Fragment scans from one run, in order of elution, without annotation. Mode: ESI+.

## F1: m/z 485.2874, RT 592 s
115.0799|12%
133.0860|10%
165.0906|18%
172.1130|17%
237.7691|13%
243.1543|12%
341.3022|56%
342.3112|28%
365.1448|17%
383.1485|22%
401.1655|46%
419.1785|26%
424.1830|17%
437.1865|13%
442.1966|20%
446.2311|11%
483.2760|13%
485.2907|100%

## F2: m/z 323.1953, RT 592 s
133.1009|28%
135.1198|26%
143.1046|24%
155.1445|22%
161.1285|22%
162.1123|22%
167.9928|20%
168.9900|26%
206.9990|23%
217.1890|21%
246.1426|21%
258.2381|21%
288.2367|22%
308.3043|22%
319.1185|21%
321.1339|20%
321.1746|28%
323.1975|100%

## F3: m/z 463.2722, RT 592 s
133.0871|52%
146.0943|69%
199.0705|53%
213.0354|100%
241.1073|61%
288.1804|54%
317.1520|67%
326.8116|52%
362.1230|55%
365.1455|89%
389.3856|63%
393.2280|55%
398.0654|56%
419.1764|75%
424.1775|77%
425.8772|57%
427.0156|54%
460.2764|56%

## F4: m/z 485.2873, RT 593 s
177.1106|8%
311.3274|6%
341.3035|13%
342.3076|6%
365.1501|8%
401.1638|12%
406.1726|6%
416.9627|5%
419.1737|10%
424.1800|7%
437.1850|8%
467.2710|6%
474.8212|5%
482.2746|6%
482.5664|5%
482.7894|5%
482.8823|6%
485.2897|100%

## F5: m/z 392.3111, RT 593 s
149.0194|39%
161.0650|16%
199.0986|15%
236.0567|14%
267.0709|14%
269.0782|14%
285.1376|13%
301.0269|18%
305.1778|13%
313.2106|14%
317.0988|16%
323.2013|22%
353.9590|15%
358.0105|23%
369.1571|21%
371.9829|14%
390.2990|42%
392.3116|100%

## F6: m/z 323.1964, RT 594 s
132.0925|25%
144.0967|30%
151.1106|26%
159.1185|29%
174.0988|30%
195.1337|26%
203.1799|30%
211.1630|26%
215.1495|25%
248.1700|25%
250.1082|26%
267.2661|47%
277.0944|33%
284.1438|26%
285.2721|27%
303.2319|43%
321.1801|38%
323.1980|100%

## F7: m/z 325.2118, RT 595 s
95.0927|8%
109.1006|7%
120.0820|5%
131.0789|6%
207.0906|6%
225.1682|7%
245.1849|5%
265.2550|6%
287.0833|5%
287.2486|5%
294.1196|8%
303.2859|6%
305.2021|6%
307.2115|6%
313.6775|5%
322.1869|6%
323.1981|14%
325.2133|100%

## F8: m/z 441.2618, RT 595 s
121.0654|6%
121.0917|7%
146.0788|13%
149.1306|7%
170.0887|6%
227.0806|7%
236.0567|7%
243.1232|9%
289.1846|7%
312.2621|6%
389.0754|7%
389.2050|7%
395.1957|7%
402.0234|6%
403.0242|10%
419.1396|7%
438.2416|6%
441.2628|100%

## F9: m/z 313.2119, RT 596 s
97.1021|10%
109.0653|8%
147.1145|10%
149.0567|9%
161.1332|9%
163.1504|9%
165.1263|8%
179.1390|13%
181.1593|11%
189.1640|10%
193.1549|9%
245.2253|14%
246.2277|9%
263.2355|16%
268.2920|11%
281.2487|17%
299.2538|14%
313.2126|100%

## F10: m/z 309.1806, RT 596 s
95.0849|15%
99.0831|14%
113.0649|13%
174.0988|18%
183.1712|14%
189.1613|13%
196.1526|12%
205.2001|22%
218.1932|13%
229.0793|12%
243.2132|13%
273.1974|12%
278.1606|12%
281.7101|14%
292.2318|12%
300.8750|15%
307.2583|21%
309.1814|100%

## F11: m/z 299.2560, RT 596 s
106.0724|30%
107.9645|30%
107.9996|49%
118.9202|30%
128.0615|30%
142.9642|31%
165.9773|100%
166.8700|31%
179.0840|33%
179.1026|33%
228.0954|30%
237.1189|30%
237.1618|31%
245.0759|30%
257.2480|42%
259.1652|41%
268.0215|39%
281.1826|55%

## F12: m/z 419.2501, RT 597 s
112.0282|6%
127.0343|10%
202.1769|7%
223.0827|6%
250.1271|8%
258.0579|7%
279.1573|6%
329.2050|8%
345.0298|8%
345.6881|7%
350.1874|7%
350.8879|6%
396.2212|8%
397.4542|7%
398.1170|7%
416.7344|6%
417.4302|7%
419.2513|100%

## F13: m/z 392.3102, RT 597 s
149.0213|23%
153.0667|9%
165.9843|12%
183.9774|9%
194.9308|10%
222.1977|10%
233.1122|9%
254.0168|9%
259.1364|9%
289.0899|9%
317.0953|9%
326.2221|10%
327.2291|13%
331.1917|10%
350.0347|9%
353.2516|9%
368.0628|12%
392.3124|100%

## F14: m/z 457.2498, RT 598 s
122.0572|13%
150.0873|9%
164.1055|10%
192.1342|12%
196.1191|7%
220.1614|13%
221.1733|25%
222.1770|10%
236.1609|23%
244.0831|8%
285.1388|30%
322.3513|7%
333.2180|8%
341.1996|7%
365.1364|7%
418.2479|7%
442.2438|15%
457.2514|100%

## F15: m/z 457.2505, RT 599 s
122.0594|7%
136.0751|7%
164.1014|7%
166.9883|4%
174.0700|5%
178.1195|5%
203.1147|5%
221.1746|18%
236.1620|13%
285.1380|27%
287.1455|6%
327.1824|5%
330.9333|4%
401.2165|5%
420.1916|6%
424.4615|4%
455.2181|5%
457.2524|100%

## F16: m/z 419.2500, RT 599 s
148.0559|6%
153.1259|5%
171.1025|8%
184.2042|11%
217.0805|5%
227.2146|7%
237.1374|5%
297.1206|5%
332.1727|5%
341.2143|5%
359.2166|6%
378.0222|5%
380.8910|5%
382.1543|5%
401.2404|5%
416.7596|6%
417.2451|6%
419.2511|100%

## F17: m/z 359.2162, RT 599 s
170.9099|14%
189.9477|14%
197.0930|14%
203.0892|13%
250.1429|15%
258.9186|15%
270.0814|15%
272.1229|16%
301.1394|28%
325.2090|15%
337.2211|14%
338.1625|14%
339.3127|18%
345.6992|14%
357.2047|18%
357.2366|23%
357.3297|14%
359.2178|100%

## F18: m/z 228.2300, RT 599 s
118.9962|8%
120.9997|8%
121.0304|8%
123.1171|8%
136.0631|9%
143.9654|8%
145.9261|12%
156.9843|8%
163.9369|8%
166.1202|8%
178.1079|9%
186.9569|14%
195.1115|10%
201.1115|8%
203.1317|8%
205.1136|9%
206.1038|8%
228.2305|100%

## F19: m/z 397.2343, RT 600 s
116.0526|14%
123.0376|16%
127.9827|14%
150.9810|16%
165.0907|14%
171.0609|14%
225.0817|14%
247.0240|17%
327.2200|21%
341.2057|18%
342.1819|17%
352.9937|15%
374.1742|15%
374.2358|14%
379.3235|14%
394.3418|14%
394.7441|17%
397.2356|100%

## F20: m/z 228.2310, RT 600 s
116.9729|10%
134.0624|10%
145.0995|9%
145.9313|10%
145.9542|11%
146.0312|10%
181.0683|10%
184.2101|10%
190.1041|12%
191.0960|10%
196.9702|13%
202.0808|11%
203.1261|9%
211.1515|11%
213.1371|12%
220.0906|11%
226.2148|10%
228.2309|100%

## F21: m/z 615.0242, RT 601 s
133.0849|10%
158.0959|10%
287.1779|19%
311.1952|15%
313.2142|43%
314.2141|11%
327.2286|100%
328.2322|29%
387.1445|9%
502.1874|9%
503.2762|10%
528.6532|10%
529.9627|9%
534.2321|10%
557.1667|16%
585.3353|12%
585.5627|9%
590.3023|9%

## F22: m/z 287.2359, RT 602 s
105.0714|19%
133.0996|23%
135.1163|18%
147.1148|19%
153.0938|13%
157.0995|22%
159.1216|23%
175.1166|14%
229.1697|13%
243.2143|15%
245.1872|27%
252.1804|17%
269.1850|17%
269.2252|30%
285.1747|15%
285.2262|18%
285.2691|15%
287.2362|100%

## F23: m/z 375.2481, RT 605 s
143.0856|9%
163.0437|10%
194.0538|7%
227.0327|9%
276.0702|8%
285.2789|8%
285.8944|7%
310.9449|8%
315.1669|8%
318.0069|7%
323.1559|7%
330.9297|8%
357.2542|7%
372.3671|7%
373.2343|9%
373.3152|7%
373.3432|9%
375.2488|100%

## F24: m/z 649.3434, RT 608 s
156.1377|8%
325.2123|33%
326.2157|13%
327.2289|100%
328.2316|28%
329.2402|4%
331.2237|5%
345.1060|47%
346.1073|8%

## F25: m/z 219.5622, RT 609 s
100.0741|9%
153.0692|8%
154.0977|9%
156.1378|21%
163.1047|10%
173.0867|10%
173.9624|9%
181.0392|9%
189.1039|10%
197.9490|8%
199.0478|15%
199.1380|9%
205.9388|100%
206.9449|18%
208.0552|41%
208.1661|9%
217.0366|9%
217.0563|17%

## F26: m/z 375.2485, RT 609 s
120.1017|4%
128.1381|4%
147.1154|4%
172.1148|18%
205.9388|10%
215.1784|5%
223.9504|4%
236.0537|6%
237.0657|6%
259.9733|7%
268.0338|8%
280.9125|4%
309.2592|4%
341.6619|5%
342.6681|5%
352.0894|4%
363.1718|4%
375.2499|100%

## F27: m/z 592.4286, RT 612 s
156.0780|5%
156.1381|31%
157.1396|5%
190.9723|4%
243.1575|4%
248.1420|5%
270.3149|100%
271.3168|26%
284.1540|4%
323.1230|15%
347.1642|4%
362.9721|4%
392.7627|5%
509.2711|6%
528.4612|4%
548.3123|4%
573.3828|5%
590.4225|6%

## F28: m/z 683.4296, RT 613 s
197.9323|9%
229.8030|8%
302.1573|8%
346.1140|10%
361.0829|8%
363.1528|21%
365.1307|11%
367.2740|12%
375.2499|52%
376.2535|40%
377.2472|10%
379.1475|10%
379.1866|8%
382.0937|12%
387.2564|17%
515.2045|8%
646.3876|11%
683.4324|100%

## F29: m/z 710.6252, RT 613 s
156.1377|18%
204.0491|16%
234.0735|15%
263.2148|15%
270.3141|100%
271.3181|38%
327.2257|21%
375.2499|25%
387.2512|46%
388.2711|32%
389.2723|14%
390.3054|32%
540.1226|14%
643.9962|18%
694.0436|14%
707.4911|16%
708.1555|14%
710.6237|67%

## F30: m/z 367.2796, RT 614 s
147.1179|8%
173.0946|9%
185.0833|8%
200.1588|7%
236.0599|11%
311.2538|8%
324.2029|13%
325.2132|34%
327.2285|63%
328.2328|20%
344.7527|8%
348.2892|14%
349.2753|14%
350.2773|11%
354.8246|8%
359.2281|8%
365.1356|24%
367.2809|100%

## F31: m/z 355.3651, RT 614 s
90.9944|16%
91.0134|15%
137.0049|14%
187.1440|13%
225.1176|15%
227.1236|13%
252.0383|13%
258.2818|13%
302.0742|15%
310.3103|100%
313.2127|17%
315.1316|13%
315.2318|15%
334.1016|15%
353.2387|13%
353.2675|19%
353.3489|18%
355.3669|71%

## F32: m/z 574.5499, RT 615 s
163.0793|7%
209.1195|7%
221.1341|11%
224.1959|7%
270.3156|100%
271.3175|34%
272.3219|10%
279.1607|7%
284.2043|18%
303.2325|10%
327.2270|8%
335.2557|7%
397.2798|7%
409.1887|7%
445.2919|8%
530.4760|8%
571.5182|7%
574.5507|7%

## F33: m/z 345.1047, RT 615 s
105.0690|13%
146.1033|14%
156.1403|20%
158.0909|14%
163.0733|20%
201.0015|13%
232.9938|14%
265.2481|24%
293.2057|13%
297.2178|21%
323.7142|17%
327.2885|19%
331.2230|15%
332.2198|14%
332.7279|13%
342.1819|13%
343.2240|100%
345.1055|81%

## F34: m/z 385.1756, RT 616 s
116.0778|14%
203.0864|14%
218.0639|13%
254.2471|34%
260.0664|20%
270.2795|23%
271.2765|28%
297.2760|18%
325.2119|85%
326.2098|21%
327.1932|19%
327.2279|62%
342.2131|28%
345.1079|22%
351.0147|13%
361.0219|13%
383.1873|23%
385.1796|100%

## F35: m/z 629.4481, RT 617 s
323.1948|5%
325.2132|31%
326.2192|11%
327.2279|100%
328.2292|19%
329.2366|5%
343.2229|4%

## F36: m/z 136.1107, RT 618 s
106.0672|28%
107.0649|5%
108.0783|11%
120.0811|20%
121.0884|60%
121.1487|6%
122.0936|12%
134.0984|16%
136.1111|100%

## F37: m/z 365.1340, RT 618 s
143.0809|10%
147.1227|9%
151.1400|12%
173.1261|9%
224.9385|10%
308.0949|10%
319.0974|13%
323.2029|19%
325.1625|9%
325.2125|73%
326.2197|18%
327.2292|100%
340.7110|10%
343.2108|16%
343.2377|9%
362.2369|10%
363.2148|11%
365.1328|45%

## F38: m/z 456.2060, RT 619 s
100.0761|36%
109.1028|36%
158.1485|33%
160.1017|36%
189.0163|42%
190.1252|49%
244.1298|32%
244.1694|100%
245.1772|38%
267.2803|67%
271.2373|33%
318.0142|47%
345.2351|36%
403.1523|34%
418.0405|48%
441.5394|34%
453.2671|33%
454.2023|49%

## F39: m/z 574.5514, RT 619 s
142.0472|11%
146.0577|9%
166.0869|10%
222.0614|10%
247.2000|11%
259.2422|10%
268.2172|10%
269.2253|11%
270.3149|100%
271.3166|30%
273.1713|9%
277.0068|9%
305.2509|14%
317.1557|10%
327.2245|21%
335.2558|9%
361.2263|10%
447.2600|10%

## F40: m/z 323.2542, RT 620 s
149.1229|10%
169.1427|10%
174.1094|9%
189.9285|9%
257.2259|8%
259.2430|14%
265.1361|10%
266.2455|9%
272.1721|9%
285.2741|10%
290.0484|9%
303.1543|9%
303.2340|11%
305.2348|14%
307.2720|13%
321.1816|10%
321.2436|16%
323.2542|100%

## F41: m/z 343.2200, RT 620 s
163.0740|12%
176.1558|13%
177.0577|14%
255.2070|13%
259.1172|12%
285.1848|12%
301.2076|13%
305.1985|11%
310.1523|12%
319.1684|11%
321.7228|13%
323.7249|13%
332.1509|14%
333.2201|22%
333.7306|12%
341.2103|41%
341.2614|48%
343.2223|100%

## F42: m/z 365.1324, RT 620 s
139.0742|5%
159.1261|7%
227.1047|7%
238.0853|5%
243.0976|5%
254.9725|5%
290.1704|5%
291.1272|5%
309.1997|5%
324.2336|6%
325.2148|25%
326.2180|10%
327.2289|100%
334.2225|6%
340.7329|7%
343.2192|5%
347.2292|5%
365.1341|41%

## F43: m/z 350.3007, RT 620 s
93.0716|9%
133.0596|11%
135.1176|9%
172.1141|8%
217.1920|9%
229.1035|8%
236.0629|8%
291.1641|8%
310.8922|8%
311.2033|8%
315.1987|9%
318.6673|9%
319.2004|9%
320.2163|8%
332.2983|8%
339.2027|8%
340.2151|9%
350.2993|100%

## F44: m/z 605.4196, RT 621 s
111.0404|7%
126.0627|8%
160.1243|8%
243.1202|7%
257.1157|8%
280.1158|7%
281.2495|7%
301.2106|7%
302.1056|9%
307.2151|9%
314.2207|7%
327.2303|25%
328.2272|13%
332.8876|8%
428.0321|8%
489.3459|8%
523.1809|10%
605.4237|100%

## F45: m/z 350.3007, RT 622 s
121.0633|8%
131.0836|8%
172.1180|10%
181.1059|10%
211.0446|8%
229.8664|9%
275.8851|10%
283.1720|10%
288.2076|8%
293.2570|11%
301.1687|8%
311.1662|8%
320.1577|10%
327.7011|8%
334.2749|9%
342.2336|8%
348.2852|9%
350.3034|100%

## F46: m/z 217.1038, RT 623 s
96.9944|10%
100.9941|5%
115.0565|10%
119.0522|13%
127.0052|9%
130.0648|11%
145.0636|9%
146.9249|13%
171.0271|8%
178.9882|9%
197.0261|10%
199.1437|11%
206.1011|11%
213.1285|15%
217.1024|100%

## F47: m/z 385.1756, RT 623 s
102.0549|14%
144.0849|28%
165.9716|14%
204.1002|16%
225.0490|16%
252.1964|21%
290.0011|16%
325.1446|14%
326.2251|21%
327.2310|86%
329.2468|13%
330.4015|14%
331.0312|13%
343.2141|21%
344.2254|28%
345.2392|20%
349.2819|20%
385.1747|100%

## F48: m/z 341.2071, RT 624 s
119.0832|14%
163.0768|16%
163.1124|15%
172.1151|24%
185.0265|14%
195.0144|16%
196.1193|14%
268.3020|13%
276.2258|14%
303.2308|14%
304.6854|15%
305.1955|26%
310.2191|14%
320.2077|16%
321.1700|15%
339.1260|16%
339.1898|46%
341.2122|100%

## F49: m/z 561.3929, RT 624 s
136.9165|10%
188.9207|10%
239.7281|12%
255.1411|11%
309.1474|9%
325.1770|9%
380.1265|11%
384.2584|10%
461.6913|9%
463.1806|10%
484.7783|10%
490.9103|11%
492.8215|11%
498.1641|10%
519.0651|10%
555.8317|12%
558.7728|11%
561.3936|100%

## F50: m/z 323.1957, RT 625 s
95.1277|28%
121.1027|53%
125.0681|34%
139.1166|41%
177.1664|32%
181.1675|34%
191.1842|30%
193.1982|29%
286.2144|31%
287.2372|28%
295.2063|35%
304.2401|43%
304.6819|43%
305.1839|31%
305.2407|51%
321.1789|29%
321.2418|62%
323.1970|100%

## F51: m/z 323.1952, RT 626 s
105.0746|16%
111.1180|16%
119.0896|15%
135.0783|15%
158.8852|17%
162.9446|15%
215.1817|17%
250.2280|14%
303.2168|16%
303.2480|15%
304.6810|17%
305.2443|32%
307.2572|29%
313.6928|17%
321.1846|22%
321.2366|49%
321.3255|15%
323.1996|100%

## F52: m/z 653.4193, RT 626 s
172.1131|14%
290.0993|16%
325.2122|22%
327.2271|87%
347.0950|17%
347.2628|15%
348.0888|14%
349.2822|38%
368.1967|16%
375.2491|25%
376.1095|14%
418.1464|15%
420.1714|15%
426.0869|16%
606.2288|18%
616.2071|15%
627.1635|15%
653.4218|100%

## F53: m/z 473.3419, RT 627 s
135.0019|6%
169.0987|4%
172.9951|4%
173.0765|4%
191.9918|4%
270.0258|4%
278.1308|4%
297.1309|4%
306.0208|11%
307.0114|4%
328.2308|5%
370.9474|4%
388.9225|4%
398.1767|4%
428.2957|5%
470.7709|4%
470.8011|4%
473.3444|100%

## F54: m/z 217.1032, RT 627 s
119.0505|10%
129.0182|13%
131.0894|13%
134.9788|7%
135.1014|8%
143.0856|11%
162.0161|12%
162.0972|9%
164.0745|13%
167.1093|8%
170.9386|19%
173.0813|11%
174.9926|14%
177.9672|12%
179.9853|12%
206.0981|16%
214.0825|10%
217.1029|100%

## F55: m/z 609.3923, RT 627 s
140.1418|8%
148.0390|8%
187.0922|10%
229.1095|8%
241.0733|7%
302.1157|14%
303.1306|7%
311.9915|9%
325.2164|12%
327.2269|87%
328.2307|20%
329.2400|10%
341.2107|7%
471.1596|8%
500.2270|8%
543.8614|7%
607.6848|8%
609.3955|100%

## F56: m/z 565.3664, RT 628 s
111.0467|8%
147.1227|8%
181.1273|7%
185.0697|9%
197.0065|7%
212.9948|7%
261.1138|7%
261.1363|7%
327.2257|7%
370.9705|7%
382.9602|7%
479.2769|7%
489.1654|7%
503.6782|9%
524.3287|8%
546.4544|7%
563.3627|8%
565.3690|100%

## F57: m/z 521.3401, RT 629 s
172.1149|14%
240.9313|12%
251.1323|14%
301.1652|14%
328.3282|14%
339.2395|12%
341.1850|12%
347.2144|17%
357.3521|13%
370.2272|12%
443.3311|12%
456.1656|13%
461.1780|13%
478.3313|12%
486.7299|16%
490.7646|13%
495.3516|16%
521.3428|100%

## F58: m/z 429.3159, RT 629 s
149.1356|5%
156.1427|6%
156.9171|5%
198.2236|7%
204.0804|5%
225.1326|5%
267.2241|5%
310.9767|5%
311.2914|24%
312.2968|7%
370.2713|5%
371.1930|5%
374.2514|7%
387.1860|4%
389.2009|10%
391.2182|5%
407.2115|7%
429.3173|100%

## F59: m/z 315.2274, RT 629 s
118.0646|7%
119.0897|7%
121.0633|12%
133.0515|17%
148.0745|20%
149.0603|11%
163.1480|7%
179.9961|8%
189.1615|7%
196.1193|7%
233.9061|7%
272.1559|7%
295.1584|7%
302.0363|10%
304.6811|9%
313.2111|20%
313.6884|7%
315.2282|100%

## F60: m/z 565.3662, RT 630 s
145.9856|6%
164.0975|5%
171.0610|6%
213.1111|6%
215.0942|8%
237.1100|5%
258.9284|6%
266.9053|6%
270.3237|8%
310.0543|6%
328.1661|11%
421.1553|6%
451.2019|6%
513.7556|8%
525.2819|6%
556.2025|5%
563.1187|7%
565.3694|100%

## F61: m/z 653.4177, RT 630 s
173.1194|10%
193.1567|8%
225.1117|10%
247.1680|8%
250.0644|8%
300.0301|8%
327.2280|27%
328.2326|12%
331.1979|8%
337.1096|8%
343.2127|11%
346.0993|12%
349.2335|9%
349.2815|9%
354.1577|9%
359.2131|9%
488.1450|8%
653.4209|100%

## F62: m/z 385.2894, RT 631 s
91.0571|4%
173.1199|4%
211.1575|5%
283.2090|4%
291.1377|4%
315.2308|7%
319.0052|5%
325.2102|6%
326.2146|5%
327.2296|30%
328.2307|6%
342.3884|4%
343.2231|3%
348.2860|10%
349.2945|5%
353.0651|4%
383.3528|5%
385.2914|100%

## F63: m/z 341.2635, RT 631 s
107.0875|4%
111.0258|4%
121.1072|4%
142.9382|4%
150.1265|5%
186.1083|4%
207.1052|4%
235.1436|4%
254.2460|6%
269.1405|4%
283.2090|4%
285.0809|4%
290.0046|5%
309.7146|4%
323.1974|6%
339.1942|9%
339.2304|5%
341.2659|100%

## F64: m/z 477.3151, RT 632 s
122.1035|8%
173.0031|8%
174.0780|7%
191.9918|15%
193.9918|9%
227.2069|7%
306.0229|11%
309.0180|11%
337.1617|16%
362.1917|8%
376.3199|9%
377.1949|9%
379.2153|11%
393.3666|9%
397.2007|9%
435.3182|7%
474.9965|8%
477.3170|100%

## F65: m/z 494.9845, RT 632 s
105.0705|11%
144.0778|13%
171.0048|11%
172.0020|11%
191.9926|99%
219.0136|12%
225.9650|11%
259.0613|15%
260.7828|11%
260.9628|14%
262.9769|29%
306.0170|30%
327.2297|11%
355.9053|11%
357.0815|11%
455.2780|13%
493.2841|12%
494.9846|100%

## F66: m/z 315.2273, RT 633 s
107.0834|7%
115.0758|8%
135.0136|9%
145.0661|7%
145.0997|8%
148.0754|9%
152.0836|8%
163.0794|8%
168.9540|9%
189.0493|7%
192.0658|9%
207.1768|8%
213.1606|7%
232.9352|9%
253.1931|8%
313.1828|25%
313.2091|27%
315.2296|100%

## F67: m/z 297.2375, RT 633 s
109.1029|11%
157.1191|8%
158.0685|8%
192.9356|7%
211.1459|9%
233.0456|9%
245.2227|8%
248.0136|9%
257.2308|8%
263.1536|8%
267.1786|8%
273.0695|8%
279.1310|8%
281.1929|8%
281.2463|8%
285.1481|8%
295.2029|12%
297.2386|100%

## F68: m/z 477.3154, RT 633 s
171.0610|8%
173.0847|8%
191.9895|14%
193.0047|10%
193.9946|12%
203.1745|8%
225.9606|8%
269.9410|8%
318.2165|9%
337.1487|13%
347.2814|10%
412.2907|8%
415.1821|8%
455.8004|9%
458.1702|8%
473.2965|8%
475.3230|9%
477.3168|100%

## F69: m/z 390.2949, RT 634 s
108.0907|5%
138.9875|5%
154.9439|6%
184.0775|6%
205.9583|5%
229.9479|5%
241.8869|5%
282.9242|5%
283.2122|5%
331.1400|6%
343.7300|5%
348.0012|7%
357.9968|5%
360.0208|11%
368.1701|6%
374.1668|5%
387.2212|7%
390.2966|100%

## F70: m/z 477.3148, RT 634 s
173.0782|7%
187.0678|6%
193.9957|6%
212.9688|7%
236.0906|5%
236.9261|6%
279.2107|7%
308.2173|6%
337.1579|13%
392.2857|9%
410.2927|5%
415.1840|14%
427.8101|5%
437.1928|9%
456.2296|6%
468.8085|6%
472.9111|6%
477.3177|100%

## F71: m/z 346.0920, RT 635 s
116.0545|12%
136.0226|9%
139.1330|8%
140.9977|11%
156.1431|9%
172.1144|24%
173.1182|12%
179.9927|30%
228.0866|37%
259.1366|8%
293.1786|9%
305.1850|17%
314.2032|9%
326.2221|9%
327.2269|12%
333.7307|10%
344.2373|11%
346.0948|100%

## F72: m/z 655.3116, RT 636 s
181.0241|26%
227.0444|14%
257.0506|13%
283.1085|14%
313.1208|23%
327.2307|43%
328.2328|18%
329.2338|16%
330.2350|14%
346.0912|31%
348.0956|31%
349.1764|32%
369.1801|15%
543.1923|35%
544.2038|15%
599.2551|19%
653.4202|40%
655.3122|100%

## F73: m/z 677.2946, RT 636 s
135.0205|6%
206.1125|5%
228.0896|5%
299.1964|7%
325.2190|6%
327.2285|29%
328.2392|9%
372.2842|12%
376.3173|100%
377.3202|19%
409.1738|8%
409.2331|5%
471.1246|8%
519.1874|7%
621.2402|20%
622.0852|5%
665.1470|5%
677.2947|46%

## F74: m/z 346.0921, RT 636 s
116.0543|16%
140.1419|9%
140.9984|33%
163.0717|9%
172.1146|42%
173.1272|10%
179.9915|9%
180.9989|11%
228.0871|48%
230.0785|19%
232.1137|9%
257.1094|9%
295.7981|10%
300.2087|10%
304.2344|9%
324.2230|10%
344.2285|30%
346.0926|100%

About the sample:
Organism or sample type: Actinomyces meyeri
Instrument: maXis
Preparation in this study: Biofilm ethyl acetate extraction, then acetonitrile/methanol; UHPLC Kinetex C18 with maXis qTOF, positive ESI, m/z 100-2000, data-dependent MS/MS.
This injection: material: biofilm extract
Dataset: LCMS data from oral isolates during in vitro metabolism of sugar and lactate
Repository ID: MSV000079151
